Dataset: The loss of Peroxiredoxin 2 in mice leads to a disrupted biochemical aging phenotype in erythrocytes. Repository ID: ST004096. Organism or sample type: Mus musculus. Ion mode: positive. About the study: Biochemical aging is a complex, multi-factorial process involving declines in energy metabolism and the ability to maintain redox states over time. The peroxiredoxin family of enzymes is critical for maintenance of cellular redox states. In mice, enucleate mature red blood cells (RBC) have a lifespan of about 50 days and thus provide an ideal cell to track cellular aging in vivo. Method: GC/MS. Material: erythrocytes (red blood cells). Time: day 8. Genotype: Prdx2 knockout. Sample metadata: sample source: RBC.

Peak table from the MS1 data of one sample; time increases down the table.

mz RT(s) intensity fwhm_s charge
120.3 745 9.8e4 2 -
65.1 745 9.3e4 1 -
79.1 745 8.2e4 1 -
85.0 745 8.0e4 1 -
97.1 745 7.4e4 1 -
132.1 745 6.9e4 1 -
282.2 745 6.3e4 1 -
145.4 745 6.2e4 1 -
67.1 745 5.7e4 2 -
74.6 745 1.8e5 2 -
56.3 745 7.4e4 1 -
149.1 745 6.2e4 3 -
191.1 746 9.3e4 3 -
149.3 746 6.0e4 1 -
96.2 747 7.1e4 3 -
298.7 747 6.7e4 2 -
145.2 748 6.4e4 2 -
75.2 748 1.8e5 1 -
355.2 748 6.9e4 1 -
148.1 748 9.1e4 5 -
221.2 748 6.9e4 4 -
356.1 748 5.8e4 2 -
72.3 750 6.8e4 2 -
204.2 750 9.8e4 2 -
217.2 750 8.3e4 1 1
299.2 751 1.3e5 4 -
282.2 751 8.1e4 3 -
190.4 751 6.3e4 1 -
355.2 752 7.4e4 1 -
115.2 753 6.1e4 3 -
96.3 753 1.0e5 1 -
93.1 753 7.6e4 2 -
132.6 754 6.8e4 2 -
280.8 754 8.7e4 2 -
97.2 754 7.1e4 2 -
83.1 754 6.3e4 2 -
57.1 755 1.0e5 1 -
84.1 755 6.8e4 2 -
221.2 755 6.1e4 1 -
83.3 755 6.0e4 2 -
67.1 755 2.5e5 1 -
93.1 755 1.5e5 2 -
133.1 755 1.5e5 2 -
148.2 755 1.1e5 1 -
95.1 755 8.3e4 2 -
66.0 755 8.0e4 2 -
150.2 755 7.9e4 2 -
92.1 755 7.6e4 2 -
129.3 755 6.3e4 2 -
121.0 755 6.3e4 2 -
107.2 755 6.0e4 1 -
149.1 755 6.0e4 2 -
117.1 756 2.4e5 1 -
91.1 756 1.8e5 2 -
80.1 756 1.8e5 1 -
105.0 756 1.7e5 1 -
77.1 756 1.5e5 1 -
55.1 756 1.2e5 3 -
120.2 756 1.2e5 1 -
129.0 756 1.1e5 2 -
119.2 756 1.0e5 1 -
78.1 756 9.6e4 1 -
94.1 756 9.1e4 1 -
131.0 756 9.0e4 2 -
106.1 756 8.8e4 2 -
76.0 756 6.4e4 2 -
72.2 756 1.3e5 2 -
69.1 756 8.7e4 3 -
81.1 756 7.6e4 2 -
146.1 756 7.2e4 2 -
74.1 756 1.3e5 2 -
206.1 757 6.6e4 4 -
258.3 757 8.3e4 1 -
341.0 757 5.7e4 2 -
300.1 758 6.0e4 1 -
191.1 758 9.8e4 3 -
96.0 758 5.9e4 1 -
59.1 758 5.7e4 2 -
146.1 758 8.2e4 2 -
56.1 759 6.9e4 2 -
93.1 759 8.4e4 2 -
149.2 760 8.9e4 3 -
128.9 760 7.7e4 3 -
91.2 761 6.0e4 2 -
221.2 761 7.4e4 1 -
96.3 761 6.5e4 1 -
72.3 761 1.3e5 2 -
283.0 761 6.2e4 1 -
146.1 762 6.6e4 4 -
59.1 762 6.5e4 3 -
206.3 762 9.3e4 2 -
318.3 762 7.0e4 1 1
193.2 762 6.6e4 3 -
315.1 762 6.0e4 1 -
95.1 763 7.2e4 1 -
96.1 764 1.1e5 3 -
147.3 765 2.5e5 3 -
132.5 765 6.8e4 2 -
69.1 765 5.7e4 2 -
283.2 765 6.5e4 1 -
